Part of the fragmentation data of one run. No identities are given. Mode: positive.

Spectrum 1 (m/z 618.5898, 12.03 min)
msms <- data.frame(mz_values = c(311.295, 312.332, 338.338, 523.299, 284.818, 158.963, 356.350, 138.047, 588.806, 166.062, 549.326, 615.353, 343.216, 311.134, 313.328, 505.374, 583.361, 160.968, 270.973, 490.837, 557.824, 352.900),
  intensity_values = c(1.000, 0.280, 0.271, 0.262, 0.236, 0.231, 0.222, 0.218, 0.213, 0.204, 0.200, 0.178, 0.173, 0.169, 0.169, 0.164, 0.164, 0.160, 0.156, 0.156, 0.156, 0.151))

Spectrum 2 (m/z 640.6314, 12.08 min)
msms <- data.frame(mz_values = c(640.623, 638.544, 312.324, 638.599, 371.165, 226.946, 391.215, 243.973, 228.955, 270.983, 340.381, 356.354, 310.308, 437.888, 606.412, 574.460, 398.995, 434.084, 283.261, 301.208, 611.015, 624.889),
  intensity_values = c(1.000, 0.412, 0.285, 0.225, 0.171, 0.161, 0.153, 0.150, 0.142, 0.140, 0.140, 0.140, 0.137, 0.127, 0.127, 0.122, 0.117, 0.117, 0.114, 0.114, 0.111, 0.111))

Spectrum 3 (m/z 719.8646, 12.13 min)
msms <- data.frame(mz_values = c(226.952, 161.019, 341.010, 158.964, 244.005, 506.862, 363.938, 151.145, 714.806, 243.938, 404.909, 460.909, 677.554, 397.238, 447.901, 573.489, 399.206, 578.539, 277.137, 326.275, 716.636, 380.037),
  intensity_values = c(1.000, 0.407, 0.323, 0.317, 0.305, 0.287, 0.281, 0.275, 0.263, 0.258, 0.251, 0.245, 0.245, 0.240, 0.234, 0.234, 0.228, 0.228, 0.222, 0.222, 0.222, 0.216))

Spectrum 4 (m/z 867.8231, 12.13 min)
msms <- data.frame(mz_values = c(226.951, 430.909, 158.962, 362.928, 127.112, 498.899, 802.764, 216.920, 641.614, 755.190, 83.094, 691.045, 256.094, 865.622, 297.096, 394.938, 463.380, 634.877, 733.555, 566.890, 812.741, 184.070),
  intensity_values = c(1.000, 0.436, 0.337, 0.304, 0.187, 0.176, 0.176, 0.172, 0.168, 0.168, 0.165, 0.165, 0.161, 0.154, 0.150, 0.150, 0.150, 0.150, 0.150, 0.146, 0.146, 0.143))

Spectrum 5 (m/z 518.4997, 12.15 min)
msms <- data.frame(mz_values = c(158.966, 459.939, 205.161, 343.228, 107.969, 385.184, 226.985, 233.127, 178.987, 427.085, 226.952, 123.941, 264.022, 515.215, 137.060, 381.212, 515.445, 349.193, 460.217, 135.000, 169.157, 276.135),
  intensity_values = c(1.000, 0.833, 0.736, 0.722, 0.667, 0.625, 0.611, 0.597, 0.583, 0.583, 0.556, 0.542, 0.500, 0.500, 0.486, 0.486, 0.486, 0.472, 0.472, 0.458, 0.458, 0.458))

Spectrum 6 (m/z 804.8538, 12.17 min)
msms <- data.frame(mz_values = c(226.949, 362.922, 430.918, 801.708, 770.845, 350.856, 357.759, 702.862, 228.954, 672.307, 498.904, 668.007, 312.919, 670.194, 360.745, 407.044, 634.882, 613.834, 143.915, 482.338, 560.816, 739.430),
  intensity_values = c(1.000, 0.896, 0.817, 0.614, 0.438, 0.405, 0.366, 0.346, 0.314, 0.307, 0.301, 0.301, 0.294, 0.288, 0.281, 0.281, 0.274, 0.268, 0.255, 0.255, 0.242, 0.242))

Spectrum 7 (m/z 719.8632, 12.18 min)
msms <- data.frame(mz_values = c(226.952, 379.915, 158.969, 351.251, 325.276, 430.904, 362.919, 599.880, 157.068, 60.915, 227.949, 300.861, 716.532, 162.032, 537.997, 363.940, 690.771, 159.026, 242.917, 369.218, 669.170, 243.938),
  intensity_values = c(1.000, 0.593, 0.533, 0.489, 0.452, 0.430, 0.422, 0.363, 0.355, 0.311, 0.311, 0.311, 0.311, 0.304, 0.304, 0.289, 0.289, 0.281, 0.281, 0.281, 0.281, 0.274))

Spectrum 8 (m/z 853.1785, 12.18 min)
msms <- data.frame(mz_values = c(226.951, 430.913, 498.889, 582.855, 853.170, 184.072, 392.950, 326.198, 362.926, 849.710, 305.168, 782.540, 845.987, 242.914, 275.051, 311.938, 447.950, 582.894, 720.547, 788.548, 381.295, 515.895),
  intensity_values = c(1.000, 0.778, 0.593, 0.459, 0.452, 0.437, 0.430, 0.407, 0.378, 0.370, 0.355, 0.355, 0.348, 0.341, 0.333, 0.326, 0.319, 0.319, 0.319, 0.319, 0.311, 0.311))

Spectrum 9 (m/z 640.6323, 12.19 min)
msms <- data.frame(mz_values = c(640.624, 226.949, 311.285, 157.107, 302.217, 445.011, 637.559, 356.342, 469.231, 242.914, 312.323, 493.200, 283.258, 605.392, 638.548, 367.431, 384.433, 622.631, 302.051, 362.939, 340.347, 485.282),
  intensity_values = c(1.000, 0.284, 0.199, 0.130, 0.128, 0.120, 0.120, 0.115, 0.115, 0.113, 0.107, 0.107, 0.105, 0.105, 0.105, 0.102, 0.102, 0.102, 0.100, 0.100, 0.097, 0.097))

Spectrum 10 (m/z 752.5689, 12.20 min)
msms <- data.frame(mz_values = c(465.225, 709.508, 421.335, 749.485, 200.946, 390.301, 226.947, 427.243, 392.303, 365.124, 366.894, 531.979, 175.132, 606.880, 139.109, 364.257, 265.950, 592.062, 184.074, 413.424, 738.202, 312.377),
  intensity_values = c(1.000, 0.726, 0.568, 0.568, 0.558, 0.558, 0.547, 0.547, 0.537, 0.526, 0.505, 0.505, 0.495, 0.495, 0.484, 0.484, 0.474, 0.474, 0.463, 0.453, 0.453, 0.421))

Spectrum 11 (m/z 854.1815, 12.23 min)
msms <- data.frame(mz_values = c(158.965, 226.951, 311.920, 447.903, 362.917, 182.016, 797.509, 285.314, 720.630, 240.961, 212.066, 378.896, 187.030, 444.885, 601.190, 364.915, 720.483, 153.945, 661.375, 719.462, 177.085, 295.943),
  intensity_values = c(1.000, 0.820, 0.546, 0.500, 0.360, 0.337, 0.302, 0.285, 0.273, 0.267, 0.256, 0.256, 0.244, 0.244, 0.244, 0.238, 0.238, 0.233, 0.221, 0.221, 0.215, 0.215))

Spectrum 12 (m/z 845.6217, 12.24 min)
msms <- data.frame(mz_values = c(226.950, 774.522, 362.944, 842.631, 158.971, 362.920, 175.960, 389.221, 566.874, 788.861, 367.027, 392.075, 651.876, 709.817, 439.198, 454.091, 621.068, 770.854, 281.090, 843.687, 340.346, 505.359),
  intensity_values = c(1.000, 0.372, 0.331, 0.297, 0.291, 0.279, 0.250, 0.250, 0.250, 0.250, 0.244, 0.244, 0.244, 0.244, 0.238, 0.238, 0.238, 0.238, 0.233, 0.233, 0.227, 0.227))

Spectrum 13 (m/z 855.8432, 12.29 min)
msms <- data.frame(mz_values = c(226.950, 534.847, 447.908, 430.870, 852.817, 623.036, 311.304, 333.122, 431.916, 853.480, 136.112, 434.889, 311.931, 378.904, 515.902, 516.909, 687.514, 196.073, 775.526, 114.886, 490.129, 583.895),
  intensity_values = c(1.000, 0.397, 0.361, 0.278, 0.268, 0.258, 0.237, 0.237, 0.237, 0.237, 0.232, 0.232, 0.222, 0.222, 0.222, 0.222, 0.217, 0.211, 0.206, 0.201, 0.201, 0.196))

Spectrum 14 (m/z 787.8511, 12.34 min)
msms <- data.frame(mz_values = c(226.950, 243.938, 165.795, 747.890, 158.960, 294.944, 165.028, 397.231, 583.897, 502.886, 123.038, 745.504, 242.921, 724.577, 325.053, 122.107, 230.938, 268.965, 736.565, 297.259, 310.906, 378.896),
  intensity_values = c(1.000, 0.380, 0.356, 0.344, 0.337, 0.319, 0.294, 0.288, 0.282, 0.276, 0.270, 0.270, 0.264, 0.258, 0.251, 0.245, 0.245, 0.245, 0.245, 0.239, 0.239, 0.239))

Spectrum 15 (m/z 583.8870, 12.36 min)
msms <- data.frame(mz_values = c(226.952, 500.383, 243.943, 311.295, 158.968, 276.015, 103.011, 531.337, 118.084, 257.080, 271.104, 551.501, 283.283, 297.277, 330.892, 340.186, 483.304, 312.322, 242.925, 227.953, 577.600, 176.972),
  intensity_values = c(1.000, 0.613, 0.581, 0.581, 0.505, 0.505, 0.495, 0.484, 0.452, 0.452, 0.452, 0.452, 0.441, 0.419, 0.398, 0.398, 0.398, 0.387, 0.376, 0.365, 0.365, 0.355))

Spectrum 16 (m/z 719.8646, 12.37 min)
msms <- data.frame(mz_values = c(226.953, 95.085, 439.858, 325.264, 477.480, 430.300, 158.966, 447.906, 242.927, 315.203, 692.863, 717.535, 293.274, 294.953, 527.475, 243.942, 294.290, 362.935, 416.869, 372.152, 420.863, 564.468),
  intensity_values = c(1.000, 0.393, 0.337, 0.325, 0.319, 0.294, 0.288, 0.288, 0.282, 0.282, 0.276, 0.276, 0.270, 0.258, 0.258, 0.251, 0.251, 0.251, 0.251, 0.245, 0.245, 0.245))

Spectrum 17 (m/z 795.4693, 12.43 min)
msms <- data.frame(mz_values = c(226.950, 158.964, 227.956, 591.492, 351.192, 164.011, 211.919, 261.099, 430.965, 284.325, 184.074, 249.069, 642.452, 651.569, 211.092, 425.212, 456.971, 159.965, 658.604, 459.035, 753.697, 226.856),
  intensity_values = c(1.000, 0.935, 0.170, 0.140, 0.130, 0.105, 0.099, 0.095, 0.095, 0.089, 0.087, 0.087, 0.087, 0.085, 0.081, 0.081, 0.081, 0.077, 0.075, 0.071, 0.071, 0.069))

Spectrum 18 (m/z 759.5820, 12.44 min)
msms <- data.frame(mz_values = c(759.573, 757.629, 226.947, 591.506, 756.574, 729.476, 443.437, 648.430, 755.674, 547.353, 420.888, 270.983, 397.296, 616.549, 649.448, 216.915, 757.702, 368.318, 645.279, 184.073, 659.467, 311.219),
  intensity_values = c(1.000, 0.201, 0.196, 0.190, 0.160, 0.149, 0.128, 0.128, 0.125, 0.122, 0.114, 0.109, 0.109, 0.109, 0.109, 0.106, 0.106, 0.103, 0.103, 0.101, 0.101, 0.098))

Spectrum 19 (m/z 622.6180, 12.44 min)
msms <- data.frame(mz_values = c(622.612, 338.341, 311.290, 216.919, 226.951, 352.898, 620.419, 620.908, 121.061, 506.458, 620.556, 619.100, 418.301, 481.279, 264.262, 313.328, 407.205, 583.476, 263.130, 325.165, 562.137, 619.391),
  intensity_values = c(1.000, 0.270, 0.220, 0.200, 0.196, 0.169, 0.134, 0.124, 0.122, 0.119, 0.117, 0.110, 0.103, 0.103, 0.098, 0.095, 0.095, 0.095, 0.093, 0.091, 0.091, 0.091))

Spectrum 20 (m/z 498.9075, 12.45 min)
msms <- data.frame(mz_values = c(158.965, 226.949, 158.820, 496.823, 90.976, 298.022, 496.322, 266.114, 311.290, 351.199, 219.069, 291.184, 497.395, 165.087, 365.157, 259.155, 443.312, 363.206, 497.226, 226.760, 228.955, 468.278),
  intensity_values = c(1.000, 0.398, 0.096, 0.092, 0.090, 0.088, 0.088, 0.086, 0.086, 0.084, 0.082, 0.078, 0.074, 0.072, 0.072, 0.068, 0.066, 0.064, 0.064, 0.062, 0.056, 0.052))

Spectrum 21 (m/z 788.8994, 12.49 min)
msms <- data.frame(mz_values = c(430.921, 226.949, 362.929, 788.892, 378.902, 242.934, 377.173, 243.945, 786.013, 247.121, 212.212, 294.940, 317.263, 317.096, 351.177, 785.718, 184.077, 216.926, 218.913, 617.523, 786.454, 366.930),
  intensity_values = c(1.000, 0.652, 0.625, 0.581, 0.473, 0.447, 0.447, 0.438, 0.428, 0.420, 0.411, 0.402, 0.402, 0.393, 0.393, 0.393, 0.375, 0.375, 0.375, 0.375, 0.366, 0.357))

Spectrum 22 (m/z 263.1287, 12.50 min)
msms <- data.frame(mz_values = c(219.856, 134.089, 105.951, 210.111, 234.130, 123.963, 229.859, 180.986, 187.876, 63.935, 214.018, 197.877, 207.879, 201.099),
  intensity_values = c(1.000, 0.606, 0.500, 0.468, 0.458, 0.394, 0.394, 0.383, 0.351, 0.330, 0.319, 0.298, 0.266, 0.181))

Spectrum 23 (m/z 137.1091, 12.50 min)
msms <- data.frame(mz_values = c(122.089, 121.088, 120.080, 106.067, 107.074, 118.902, 123.074, 106.104, 69.994, 122.160),
  intensity_values = c(1.000, 0.941, 0.853, 0.539, 0.422, 0.382, 0.314, 0.225, 0.177, 0.059))

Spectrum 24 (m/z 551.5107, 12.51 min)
msms <- data.frame(mz_values = c(296.366, 109.100, 390.260, 165.164, 95.089, 522.319, 371.827, 549.454, 94.932, 377.193, 233.121, 239.246, 289.243, 491.253, 549.326, 448.348, 181.052, 264.164, 549.501, 551.503, 339.176, 347.156),
  intensity_values = c(1.000, 0.946, 0.875, 0.857, 0.785, 0.767, 0.732, 0.732, 0.714, 0.714, 0.660, 0.660, 0.660, 0.660, 0.625, 0.589, 0.571, 0.553, 0.536, 0.536, 0.518, 0.500))

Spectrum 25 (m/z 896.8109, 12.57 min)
msms <- data.frame(mz_values = c(226.950, 488.884, 556.863, 158.965, 692.841, 838.810, 405.339, 461.897, 828.571, 307.151, 309.802, 513.066, 781.505, 422.871, 566.886, 770.838, 797.510, 227.091, 321.181, 352.903, 578.278, 755.027),
  intensity_values = c(1.000, 0.362, 0.346, 0.330, 0.308, 0.286, 0.260, 0.249, 0.243, 0.238, 0.232, 0.232, 0.232, 0.227, 0.227, 0.227, 0.227, 0.216, 0.216, 0.216, 0.216, 0.216))

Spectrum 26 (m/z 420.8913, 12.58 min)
msms <- data.frame(mz_values = c(419.312, 226.952, 419.272, 419.390, 322.146, 158.963, 218.922, 419.170, 376.191, 362.284, 401.293, 295.062, 320.298, 135.007, 216.916, 357.296, 361.228, 261.120, 200.965, 377.260, 263.196, 414.711),
  intensity_values = c(1.000, 0.789, 0.683, 0.317, 0.312, 0.291, 0.243, 0.243, 0.222, 0.206, 0.206, 0.196, 0.180, 0.175, 0.169, 0.169, 0.169, 0.159, 0.138, 0.138, 0.132, 0.132))

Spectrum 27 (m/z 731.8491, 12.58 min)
msms <- data.frame(mz_values = c(430.908, 158.964, 362.926, 226.953, 294.327, 273.190, 379.911, 729.524, 578.482, 728.281, 365.269, 570.855, 364.267, 691.711, 226.976, 456.952, 728.662, 729.823, 227.951, 265.957, 463.301, 565.157),
  intensity_values = c(1.000, 0.732, 0.699, 0.634, 0.455, 0.423, 0.415, 0.406, 0.390, 0.390, 0.382, 0.382, 0.366, 0.366, 0.358, 0.358, 0.358, 0.358, 0.350, 0.350, 0.350, 0.350))

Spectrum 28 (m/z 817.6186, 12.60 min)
msms <- data.frame(mz_values = c(817.609, 270.982, 311.949, 804.557, 618.852, 815.736, 226.950, 814.579, 164.010, 169.098, 570.861, 294.943, 814.640, 814.907, 500.473, 702.865, 748.660, 757.535, 411.507, 466.226, 158.964, 362.923),
  intensity_values = c(1.000, 0.496, 0.441, 0.402, 0.378, 0.378, 0.370, 0.362, 0.346, 0.346, 0.339, 0.331, 0.323, 0.323, 0.315, 0.299, 0.299, 0.299, 0.291, 0.291, 0.283, 0.276))

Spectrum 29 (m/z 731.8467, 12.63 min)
msms <- data.frame(mz_values = c(226.951, 676.466, 566.875, 430.982, 663.637, 430.913, 294.943, 339.289, 680.445, 223.088, 125.128, 299.913, 216.922, 448.397, 498.896, 466.326, 504.875, 221.096, 729.665, 601.520, 389.811, 449.907),
  intensity_values = c(1.000, 0.447, 0.300, 0.277, 0.277, 0.267, 0.258, 0.240, 0.240, 0.230, 0.212, 0.212, 0.207, 0.207, 0.207, 0.203, 0.198, 0.194, 0.194, 0.189, 0.184, 0.184))

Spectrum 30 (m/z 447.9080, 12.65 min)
msms <- data.frame(mz_values = c(417.255, 137.055, 144.034, 150.066, 197.077, 107.966, 158.976, 178.993, 135.000, 188.983, 273.171, 180.985, 445.261, 175.033, 381.297, 259.029, 282.209, 445.323, 193.079, 326.932, 391.328, 391.359),
  intensity_values = c(1.000, 0.939, 0.939, 0.939, 0.857, 0.837, 0.817, 0.817, 0.796, 0.796, 0.735, 0.714, 0.714, 0.694, 0.694, 0.674, 0.653, 0.612, 0.592, 0.449, 0.286, 0.286))

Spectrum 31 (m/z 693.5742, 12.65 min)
msms <- data.frame(mz_values = c(226.953, 216.924, 539.590, 362.922, 352.898, 350.219, 135.007, 226.987, 451.295, 513.450, 194.004, 137.058, 158.965, 200.949, 294.931, 326.274, 434.894, 690.933, 311.289, 433.309, 434.079, 640.473),
  intensity_values = c(1.000, 0.426, 0.297, 0.261, 0.241, 0.221, 0.213, 0.209, 0.209, 0.201, 0.189, 0.185, 0.185, 0.173, 0.161, 0.161, 0.157, 0.157, 0.149, 0.149, 0.149, 0.149))

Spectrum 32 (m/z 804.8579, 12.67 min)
msms <- data.frame(mz_values = c(226.949, 430.919, 362.927, 498.893, 801.563, 227.953, 672.621, 532.328, 703.521, 736.415, 634.870, 653.584, 367.302, 601.210, 525.074, 537.913, 801.691, 270.966, 294.933, 702.885, 704.866, 243.938),
  intensity_values = c(1.000, 0.692, 0.604, 0.585, 0.453, 0.447, 0.396, 0.358, 0.327, 0.321, 0.308, 0.296, 0.271, 0.258, 0.251, 0.251, 0.251, 0.245, 0.239, 0.239, 0.239, 0.220))

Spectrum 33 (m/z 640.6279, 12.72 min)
msms <- data.frame(mz_values = c(640.633, 226.952, 312.293, 311.295, 361.202, 437.251, 638.616, 271.159, 243.957, 437.892, 438.195, 371.162, 542.866, 583.418, 250.260, 158.959, 575.608, 576.296, 232.892, 301.206, 575.494, 362.924),
  intensity_values = c(1.000, 0.950, 0.624, 0.496, 0.468, 0.404, 0.404, 0.376, 0.347, 0.312, 0.312, 0.298, 0.298, 0.298, 0.291, 0.284, 0.277, 0.277, 0.262, 0.262, 0.262, 0.255))

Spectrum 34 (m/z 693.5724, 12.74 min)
msms <- data.frame(mz_values = c(693.566, 492.270, 216.918, 97.104, 226.952, 263.123, 556.763, 313.275, 330.237, 148.981, 282.324, 311.131, 362.934, 363.928, 690.598, 115.081, 354.055, 660.830, 425.137, 444.022, 311.296, 502.868),
  intensity_values = c(1.000, 0.297, 0.270, 0.227, 0.219, 0.180, 0.180, 0.176, 0.176, 0.172, 0.172, 0.172, 0.172, 0.172, 0.172, 0.168, 0.168, 0.168, 0.164, 0.164, 0.156, 0.156))

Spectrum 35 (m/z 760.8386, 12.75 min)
msms <- data.frame(mz_values = c(226.948, 420.879, 352.893, 146.000, 176.023, 711.393, 216.918, 430.907, 486.049, 706.859, 184.073, 237.164, 191.185, 422.876, 643.585, 591.502, 95.083, 282.991, 701.607, 756.493, 757.670, 237.133),
  intensity_values = c(1.000, 0.835, 0.725, 0.561, 0.561, 0.561, 0.549, 0.549, 0.549, 0.549, 0.517, 0.517, 0.494, 0.483, 0.483, 0.472, 0.439, 0.439, 0.439, 0.439, 0.428, 0.417))

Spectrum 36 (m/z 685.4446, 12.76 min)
msms <- data.frame(mz_values = c(685.438, 683.628, 298.922, 618.511, 683.596, 412.072, 294.954, 164.008, 362.921, 461.340, 645.542, 289.222, 662.787, 311.300, 682.502, 652.463, 208.950, 262.199, 365.263, 543.512, 190.796, 242.760),
  intensity_values = c(1.000, 0.402, 0.318, 0.268, 0.241, 0.226, 0.199, 0.192, 0.192, 0.184, 0.180, 0.172, 0.169, 0.165, 0.165, 0.161, 0.157, 0.157, 0.157, 0.157, 0.149, 0.138))

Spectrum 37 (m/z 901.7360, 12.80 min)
msms <- data.frame(mz_values = c(430.918, 226.949, 498.903, 362.930, 899.188, 316.389, 566.884, 140.877, 46.908, 634.879, 276.122, 617.390, 52.026, 294.929, 897.718, 363.923, 531.120, 490.878, 897.641, 387.319, 431.358, 273.162),
  intensity_values = c(1.000, 0.797, 0.473, 0.420, 0.319, 0.314, 0.300, 0.285, 0.275, 0.271, 0.227, 0.217, 0.203, 0.203, 0.203, 0.193, 0.193, 0.188, 0.188, 0.184, 0.184, 0.179))

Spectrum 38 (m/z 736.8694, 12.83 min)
msms <- data.frame(mz_values = c(226.951, 430.915, 362.930, 498.896, 591.502, 733.512, 734.534, 634.869, 431.908, 573.859, 361.274, 464.878, 363.913, 530.014, 256.962, 643.586, 672.622, 704.852, 601.185, 681.654, 259.920, 392.927),
  intensity_values = c(1.000, 0.869, 0.471, 0.305, 0.274, 0.239, 0.239, 0.228, 0.205, 0.201, 0.193, 0.182, 0.178, 0.174, 0.170, 0.170, 0.170, 0.170, 0.162, 0.162, 0.158, 0.158))

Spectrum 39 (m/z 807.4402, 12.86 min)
msms <- data.frame(mz_values = c(226.949, 362.926, 430.912, 702.852, 634.881, 498.895, 175.135, 294.941, 710.383, 164.007, 406.309, 681.086, 465.228, 259.923, 453.854, 567.908, 709.375, 238.962, 227.955, 770.877, 397.216, 243.947),
  intensity_values = c(1.000, 0.734, 0.616, 0.336, 0.308, 0.284, 0.261, 0.256, 0.251, 0.242, 0.232, 0.228, 0.223, 0.218, 0.218, 0.218, 0.208, 0.204, 0.199, 0.199, 0.194, 0.190))

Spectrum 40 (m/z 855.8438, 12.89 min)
msms <- data.frame(mz_values = c(226.951, 447.904, 566.876, 243.938, 430.909, 379.913, 391.972, 448.934, 150.131, 269.991, 401.149, 583.872, 378.891, 242.920, 310.916, 271.136, 446.899, 158.965, 207.090, 270.972, 385.275, 788.531),
  intensity_values = c(1.000, 0.526, 0.416, 0.364, 0.358, 0.347, 0.347, 0.324, 0.318, 0.312, 0.312, 0.301, 0.295, 0.272, 0.272, 0.266, 0.266, 0.260, 0.260, 0.260, 0.249, 0.249))

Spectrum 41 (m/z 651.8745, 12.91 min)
msms <- data.frame(mz_values = c(226.950, 158.961, 242.925, 649.408, 571.520, 243.946, 309.981, 174.938, 219.083, 284.290, 648.529, 265.267, 430.906, 378.896, 459.255, 435.268, 162.939, 264.276, 299.151, 648.362, 345.145, 362.155),
  intensity_values = c(1.000, 0.781, 0.649, 0.404, 0.358, 0.331, 0.324, 0.292, 0.292, 0.271, 0.271, 0.265, 0.265, 0.258, 0.252, 0.238, 0.232, 0.225, 0.225, 0.225, 0.212, 0.212))

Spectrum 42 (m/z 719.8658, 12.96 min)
msms <- data.frame(mz_values = c(226.948, 242.928, 379.283, 311.936, 430.934, 277.152, 309.036, 312.911, 575.507, 577.560, 447.905, 655.501, 210.239, 310.909, 351.198, 577.350, 492.339, 279.285, 152.149, 325.279, 681.473, 162.937),
  intensity_values = c(1.000, 0.888, 0.615, 0.441, 0.434, 0.371, 0.371, 0.364, 0.364, 0.357, 0.350, 0.315, 0.301, 0.301, 0.294, 0.294, 0.287, 0.280, 0.273, 0.273, 0.273, 0.266))

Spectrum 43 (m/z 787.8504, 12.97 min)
msms <- data.frame(mz_values = c(226.951, 379.917, 446.884, 420.874, 447.907, 601.191, 362.921, 270.982, 158.963, 187.034, 717.582, 253.080, 785.675, 784.694, 586.370, 784.575, 90.974, 605.583, 162.082, 155.142, 227.956, 242.923),
  intensity_values = c(1.000, 0.902, 0.759, 0.706, 0.696, 0.598, 0.554, 0.527, 0.518, 0.491, 0.482, 0.455, 0.455, 0.447, 0.420, 0.420, 0.402, 0.402, 0.393, 0.384, 0.384, 0.384))

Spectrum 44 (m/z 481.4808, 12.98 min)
msms <- data.frame(mz_values = c(240.234, 242.248, 464.749, 226.942, 242.164, 212.240, 299.348, 298.299, 479.289, 243.941, 240.274, 241.240, 158.973, 421.209, 452.469, 299.895, 167.168, 283.875, 451.463, 352.403, 268.258, 243.233),
  intensity_values = c(1.000, 0.979, 0.338, 0.310, 0.303, 0.290, 0.283, 0.276, 0.276, 0.269, 0.262, 0.262, 0.234, 0.234, 0.221, 0.207, 0.200, 0.200, 0.200, 0.186, 0.179, 0.172))

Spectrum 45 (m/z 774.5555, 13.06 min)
msms <- data.frame(mz_values = c(226.952, 430.910, 362.927, 385.275, 566.899, 294.939, 499.922, 158.965, 184.077, 228.962, 566.949, 366.911, 772.526, 235.136, 307.316, 737.155, 188.080, 387.303, 312.769, 392.294, 731.052, 116.153),
  intensity_values = c(1.000, 0.557, 0.482, 0.187, 0.172, 0.156, 0.149, 0.143, 0.129, 0.121, 0.107, 0.097, 0.097, 0.095, 0.092, 0.092, 0.088, 0.085, 0.080, 0.080, 0.080, 0.078))

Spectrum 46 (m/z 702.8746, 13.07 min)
msms <- data.frame(mz_values = c(226.950, 362.924, 294.935, 430.913, 158.962, 227.956, 363.933, 228.957, 548.539, 267.120, 325.275, 549.536, 208.886, 184.075, 673.035, 77.910, 432.920, 498.952, 531.539, 61.078, 128.145, 229.216),
  intensity_values = c(1.000, 0.464, 0.129, 0.121, 0.097, 0.080, 0.062, 0.052, 0.044, 0.036, 0.035, 0.034, 0.033, 0.031, 0.031, 0.030, 0.030, 0.030, 0.030, 0.030, 0.030, 0.030))

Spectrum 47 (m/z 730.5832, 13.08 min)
msms <- data.frame(mz_values = c(158.959, 339.291, 226.953, 578.500, 362.920, 502.879, 676.474, 364.259, 579.492, 587.531, 392.300, 248.937, 365.308, 284.905, 193.090, 727.480, 265.270, 670.437, 363.922, 574.535, 308.324, 468.836),
  intensity_values = c(1.000, 0.935, 0.889, 0.569, 0.542, 0.536, 0.503, 0.497, 0.458, 0.451, 0.405, 0.379, 0.379, 0.373, 0.366, 0.359, 0.340, 0.340, 0.333, 0.327, 0.320, 0.301))

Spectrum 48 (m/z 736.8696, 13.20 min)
msms <- data.frame(mz_values = c(226.951, 362.924, 430.912, 566.885, 702.846, 431.917, 158.961, 734.519, 733.536, 356.214, 676.469, 242.920, 363.883, 634.930, 734.623, 162.024, 498.906, 205.206, 605.519, 327.852, 634.880, 660.834),
  intensity_values = c(1.000, 0.839, 0.750, 0.442, 0.433, 0.411, 0.353, 0.322, 0.272, 0.263, 0.263, 0.250, 0.232, 0.219, 0.219, 0.210, 0.210, 0.205, 0.201, 0.196, 0.196, 0.192))

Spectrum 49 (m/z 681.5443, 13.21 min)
msms <- data.frame(mz_values = c(542.494, 162.030, 226.951, 543.500, 163.148, 525.481, 524.489, 541.477, 140.046, 542.597, 120.004, 103.964, 298.917, 400.358, 541.509, 560.506, 158.962, 425.811, 336.926, 358.859, 544.498, 559.499),
  intensity_values = c(1.000, 0.482, 0.476, 0.407, 0.371, 0.323, 0.245, 0.207, 0.189, 0.168, 0.165, 0.156, 0.144, 0.144, 0.138, 0.138, 0.135, 0.135, 0.132, 0.132, 0.132, 0.132))

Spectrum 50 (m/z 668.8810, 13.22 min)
msms <- data.frame(mz_values = c(226.952, 242.930, 424.904, 526.498, 336.922, 362.927, 525.486, 498.921, 593.351, 534.511, 544.500, 430.914, 467.851, 483.895, 665.409, 363.937, 373.227, 313.338, 530.483, 304.897, 594.704, 605.398),
  intensity_values = c(1.000, 0.371, 0.358, 0.327, 0.314, 0.296, 0.289, 0.277, 0.277, 0.271, 0.264, 0.258, 0.258, 0.239, 0.239, 0.233, 0.233, 0.226, 0.220, 0.214, 0.214, 0.214))

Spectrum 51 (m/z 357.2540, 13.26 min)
msms <- data.frame(mz_values = c(220.934, 196.005, 136.931, 158.925, 250.942, 264.272, 102.987, 177.993, 202.166, 172.960, 214.017, 121.098, 185.132, 284.870, 319.878, 351.855, 219.022, 154.941, 166.072, 193.986, 206.047, 292.189),
  intensity_values = c(1.000, 0.696, 0.608, 0.508, 0.492, 0.475, 0.387, 0.348, 0.337, 0.321, 0.309, 0.304, 0.304, 0.304, 0.282, 0.282, 0.276, 0.271, 0.271, 0.271, 0.271, 0.265))

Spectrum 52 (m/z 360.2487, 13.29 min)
msms <- data.frame(mz_values = c(159.981, 196.005, 177.993, 232.931, 264.267, 312.896, 345.789, 323.209, 201.166, 218.010, 248.069, 328.213, 193.987, 145.103, 220.928, 119.089, 241.191, 258.242, 262.924, 185.132, 190.161, 174.092),
  intensity_values = c(1.000, 0.969, 0.946, 0.900, 0.492, 0.477, 0.446, 0.415, 0.400, 0.400, 0.392, 0.392, 0.385, 0.369, 0.369, 0.362, 0.362, 0.362, 0.362, 0.354, 0.354, 0.346))

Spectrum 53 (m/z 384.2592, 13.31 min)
msms <- data.frame(mz_values = c(214.915, 264.264, 343.879, 310.048, 215.930, 232.149, 335.069, 230.008, 255.119, 359.069, 280.730, 347.874, 361.213, 278.283, 321.887, 163.982, 250.931, 159.988, 204.969, 321.377, 332.058, 319.057),
  intensity_values = c(1.000, 0.686, 0.627, 0.608, 0.569, 0.569, 0.529, 0.520, 0.520, 0.520, 0.510, 0.510, 0.510, 0.490, 0.480, 0.471, 0.461, 0.451, 0.441, 0.441, 0.441, 0.431))

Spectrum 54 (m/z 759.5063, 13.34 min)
msms <- data.frame(mz_values = c(184.071, 713.490, 714.491, 715.485, 719.436, 185.071, 661.740, 668.279, 713.670, 506.854, 623.535, 135.048, 721.368, 184.104, 226.942, 725.166, 554.489, 272.238, 617.545, 288.921, 372.900, 583.201),
  intensity_values = c(1.000, 0.734, 0.690, 0.242, 0.198, 0.194, 0.187, 0.182, 0.182, 0.179, 0.179, 0.175, 0.171, 0.167, 0.167, 0.167, 0.163, 0.159, 0.159, 0.143, 0.143, 0.143))

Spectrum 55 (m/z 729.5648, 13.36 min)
msms <- data.frame(mz_values = c(574.520, 575.528, 339.283, 116.104, 361.141, 308.952, 394.296, 510.201, 613.721, 179.178, 258.229, 556.514, 576.524, 610.360, 654.785, 577.834, 365.301, 683.450, 706.848, 107.966, 158.965, 161.127),
  intensity_values = c(1.000, 0.724, 0.481, 0.365, 0.346, 0.340, 0.327, 0.321, 0.321, 0.314, 0.308, 0.289, 0.276, 0.276, 0.269, 0.263, 0.256, 0.256, 0.256, 0.250, 0.250, 0.250))

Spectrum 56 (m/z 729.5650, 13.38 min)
msms <- data.frame(mz_values = c(574.518, 156.045, 123.114, 366.312, 340.696, 487.098, 558.515, 556.513, 477.319, 575.520, 307.298, 576.518, 589.559, 635.753, 274.247, 365.303, 624.694, 184.075, 392.283, 557.181, 347.203, 378.362),
  intensity_values = c(1.000, 0.484, 0.353, 0.279, 0.268, 0.237, 0.237, 0.232, 0.226, 0.226, 0.221, 0.221, 0.221, 0.221, 0.216, 0.216, 0.216, 0.200, 0.200, 0.195, 0.189, 0.189))

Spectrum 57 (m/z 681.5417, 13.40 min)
msms <- data.frame(mz_values = c(542.495, 543.495, 241.195, 525.482, 524.477, 428.894, 164.145, 544.495, 265.247, 551.762, 264.267, 140.051, 444.186, 266.281, 285.294, 472.758, 258.222, 534.312, 107.088, 520.332, 559.206, 260.231),
  intensity_values = c(1.000, 0.710, 0.359, 0.252, 0.237, 0.218, 0.210, 0.202, 0.198, 0.198, 0.195, 0.191, 0.191, 0.183, 0.183, 0.183, 0.168, 0.168, 0.156, 0.156, 0.156, 0.145))

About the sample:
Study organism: Bryozoan and Tunicates
Mass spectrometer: maXis
Study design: Extracts of bryozoan and tunicate invertebrates from a reef were profiled by UPLC-MS/MS for molecular networking.
Preparation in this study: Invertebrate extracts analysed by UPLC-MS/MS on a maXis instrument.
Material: invertebrate extract (bryozoan or tunicate)
Method: UPLC-MS/MS, maXis
Dataset: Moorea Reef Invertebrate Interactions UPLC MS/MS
